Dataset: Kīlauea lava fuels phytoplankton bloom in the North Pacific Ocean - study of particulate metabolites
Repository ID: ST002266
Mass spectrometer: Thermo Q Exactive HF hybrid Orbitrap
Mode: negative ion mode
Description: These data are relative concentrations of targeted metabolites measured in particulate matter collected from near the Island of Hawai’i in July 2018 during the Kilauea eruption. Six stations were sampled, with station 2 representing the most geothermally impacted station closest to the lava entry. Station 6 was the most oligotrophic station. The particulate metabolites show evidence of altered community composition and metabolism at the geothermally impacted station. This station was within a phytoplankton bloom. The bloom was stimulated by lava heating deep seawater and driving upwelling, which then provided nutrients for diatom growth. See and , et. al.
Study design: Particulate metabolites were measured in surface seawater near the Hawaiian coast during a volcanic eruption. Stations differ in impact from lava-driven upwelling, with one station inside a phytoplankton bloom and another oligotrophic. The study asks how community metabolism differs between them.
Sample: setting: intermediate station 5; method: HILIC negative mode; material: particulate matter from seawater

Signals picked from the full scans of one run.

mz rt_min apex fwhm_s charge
226.0542 0.15 7.8e5 25 -
212.0748 0.17 1.4e8 31 1
60.0080 0.17 1.4e6 130 -
210.0593 0.17 1.3e6 11 1
156.0117 0.19 7.4e6 23 1
205.1595 0.19 3.9e5 138 -
141.0004 0.19 3.6e5 12 -
194.9055 0.25 3.5e6 117 -
195.9055 0.25 5.5e5 95 -
76.9689 0.29 1.2e6 14 -
60.8695 0.29 3.7e5 11 -
60.9831 0.30 5.9e5 8 -
61.0011 0.30 5.0e5 12 -
60.9831 0.38 6.2e5 21 -
60.8695 0.38 3.8e5 16 -
272.8837 0.40 4.6e5 56 -
61.9871 0.48 4.4e6 12 -
240.8709 0.50 3.6e5 59 -
135.9442 0.58 3.7e5 23 -
106.0400 0.59 5.9e5 5 -
60.9830 0.74 5.7e5 4 -
106.0400 0.75 2.2e6 5 -
255.2333 0.75 1.4e6 461 -
83.0239 0.75 5.9e5 4 -
60.9829 0.83 7.1e5 23 -
76.9689 0.85 1.4e6 44 -
60.8695 0.88 3.8e5 11 -
117.9277 0.94 7.2e5 86 -
61.9871 1.10 3.7e6 7 -
60.9830 1.19 5.7e5 4 -
61.9871 1.29 3.9e6 13 -
60.9832 1.32 6.2e5 11 -
106.0400 1.38 1.6e6 4 -
83.0239 1.38 5.3e5 4 -
61.9871 1.40 3.6e6 6 -
61.1147 1.43 4.0e5 10 -
60.8694 1.43 3.6e5 6 -
76.9689 1.45 1.5e6 111 -
199.0537 1.45 3.7e5 5 -
399.0315 1.48 4.1e5 5 -
317.1398 1.48 3.8e5 6 -
61.9871 1.50 4.7e6 8 -
255.0466 1.50 7.1e5 5 -
61.0006 1.50 6.9e5 20 -
134.8937 1.50 4.5e5 64 -
85.9985 1.50 3.7e5 7 -
106.0400 1.53 4.4e5 8 -
320.9443 1.56 7.0e5 5 -
322.9422 1.56 6.7e5 5 -
168.9887 1.56 3.9e5 5 -
277.1812 1.59 4.1e5 5 -
293.1763 1.61 5.8e5 8 1
347.2001 1.62 3.7e5 7 1
241.1810 1.64 9.9e5 5 1
199.1700 1.64 9.6e5 6 -
118.9915 1.67 3.8e5 5 -
162.9817 1.69 4.0e5 5 -
60.9830 1.70 6.5e5 20 -
61.9871 1.72 3.8e6 11 -
171.1384 1.72 1.1e6 6 1
186.1543 1.72 4.4e5 6 -
61.1146 1.74 3.7e5 15 -
172.1385 1.77 1.3e6 5 1
61.9871 1.78 3.8e6 8 -
157.1227 1.78 2.8e6 6 1
173.1177 1.78 5.4e5 5 -
89.0417 1.80 3.7e5 6 -
143.1069 1.87 1.3e6 6 -
60.9827 1.90 6.1e5 5 -
61.9871 1.96 4.0e6 9 -
93.0335 1.98 3.8e5 22 -
129.0912 2.03 7.9e5 5 -
242.1764 2.03 3.6e5 7 -
207.0118 2.04 4.1e5 5 -
61.9871 2.06 3.7e6 4 -
106.0400 2.07 1.2e6 4 -
60.9830 2.09 5.6e5 14 -
383.0966 2.15 9.1e5 7 1
60.9830 2.18 6.4e5 7 -
106.0400 2.20 1.4e6 4 -
83.0239 2.20 3.9e5 4 -
91.0210 2.25 1.7e7 4 1
74.9896 2.25 2.5e6 4 -
115.0754 2.25 2.2e6 5 1
92.0205 2.25 8.3e5 4 -
93.0002 2.25 7.2e5 4 -
127.0503 2.26 7.0e5 4 -
531.0550 2.28 1.1e6 5 1
529.0580 2.28 8.3e5 4 -
131.0704 2.28 7.3e5 3 -
173.1178 2.28 4.6e5 4 -
237.1246 2.29 1.8e6 38 1
101.0597 2.32 7.1e5 7 -
74.9926 2.37 5.7e5 48 -
170.9963 2.37 5.6e5 52 -
209.0453 2.39 4.5e5 8 -
61.0016 2.40 4.6e5 7 -
61.9871 2.42 3.9e6 6 -
106.0400 2.42 4.5e5 8 -
166.0537 2.48 4.2e6 556 -
248.9735 2.49 3.7e7 492 -
272.8837 2.49 6.4e5 4 -
61.9871 2.60 3.8e6 9 -
121.0285 2.71 1.4e6 11 -
61.9871 2.79 3.6e6 7 -
60.9830 2.87 5.7e5 7 -
106.0400 2.92 4.6e5 7 -
60.8695 2.93 4.0e5 22 -
60.9831 2.93 3.8e5 9 -
61.9871 2.95 3.5e6 9 -
114.9353 3.02 9.1e5 67 -
124.9904 3.04 2.6e6 11 1
96.9590 3.04 1.9e6 12 -
116.9334 3.06 4.4e5 48 -
61.1147 3.12 4.3e5 65 -
60.9831 3.15 5.7e5 11 -
214.0801 3.15 4.0e5 28 -
121.0285 3.21 1.9e6 34 1
106.0400 3.21 1.0e6 4 -
61.9871 3.24 3.5e6 16 -
117.9277 3.24 4.8e5 51 -
95.9791 3.26 4.2e5 245 -
106.0400 3.40 1.1e6 4 -
107.0352 3.40 3.9e5 3 -
61.9871 3.45 3.4e6 10 -
74.9926 3.48 3.6e5 39 -
196.9102 3.51 7.0e5 12 -
126.9041 3.54 3.6e5 12 -
76.9689 3.56 1.4e6 39 -
249.9769 3.56 7.4e5 425 -
60.9830 3.62 6.7e5 27 -
106.0400 3.68 1.0e6 5 -
169.0692 3.74 5.3e5 8 -
76.9689 3.76 1.5e6 12 -
87.0440 3.77 4.4e5 89 -
61.9871 3.95 3.4e6 10 -
60.9826 3.95 4.4e5 4 -
106.0400 3.99 1.4e6 6 -
83.0239 3.99 4.0e5 8 -
114.9352 4.01 8.7e5 246 -
60.9832 4.03 5.7e5 4 -
337.9066 4.06 2.3e6 283 -
61.9871 4.12 3.8e6 11 -
106.0400 4.14 7.4e5 9 -
61.1147 4.14 3.8e5 33 -
60.8695 4.14 3.6e5 11 -
116.9334 4.15 4.4e5 155 -
110.9747 4.21 1.6e6 12 -
277.0105 4.21 4.6e5 22 -
60.9831 4.23 5.9e5 9 -
61.0015 4.26 4.2e5 7 -
61.9871 4.29 3.2e6 7 -
82.9530 4.34 1.9e6 11 -
134.0462 4.34 3.8e5 7 -
84.9501 4.37 7.0e5 12 -
135.9442 4.37 3.9e5 291 -
60.9830 4.40 5.7e5 5 -
117.9277 4.45 4.1e5 71 -
61.9871 4.46 3.6e6 11 -
339.9046 4.46 1.1e6 284 -
60.8695 4.46 3.6e5 12 -
60.9830 4.48 6.4e5 14 -
106.0400 4.54 7.4e5 6 -
61.9871 4.59 3.6e6 8 -
106.0400 4.65 4.4e5 8 -
61.9871 4.74 3.5e6 6 -
93.0002 4.76 1.2e6 13 -
134.0463 4.76 9.9e5 31 1
61.9871 4.81 3.6e6 7 -
106.0400 4.82 4.3e5 6 -
60.9830 4.84 6.0e5 27 -
61.0170 4.87 3.7e5 10 -
61.1146 4.88 3.7e5 6 -
106.0400 4.98 1.1e6 4 -
107.0353 4.98 4.0e5 6 -
83.0239 4.98 3.8e5 4 -
61.9871 4.99 3.5e6 9 -
172.9574 5.04 1.2e6 128 -
154.9466 5.06 7.6e5 126 -
61.0006 5.09 6.3e5 53 -
106.0400 5.12 9.1e5 6 -
60.9832 5.18 6.5e5 8 -
126.9041 5.24 1.9e7 10 -
316.7396 5.24 1.4e6 9 -
106.0400 5.24 8.9e5 5 -
318.7378 5.24 7.0e5 8 -
83.0239 5.24 4.0e5 5 -
61.1146 5.26 4.0e5 17 -
60.8695 5.26 3.7e5 7 -
215.8376 5.27 5.5e5 12 -
61.9871 5.38 1.5e7 16 -
106.0400 5.40 1.6e6 6 -
107.0353 5.40 4.9e5 4 -
83.0239 5.40 4.3e5 7 -
146.9651 5.41 3.7e5 11 -
60.8694 5.43 3.8e5 4 -
71.0127 5.44 1.3e6 40 -
60.9831 5.57 5.8e5 12 -
60.9832 5.63 6.0e5 9 -
60.8695 5.63 4.2e5 9 -
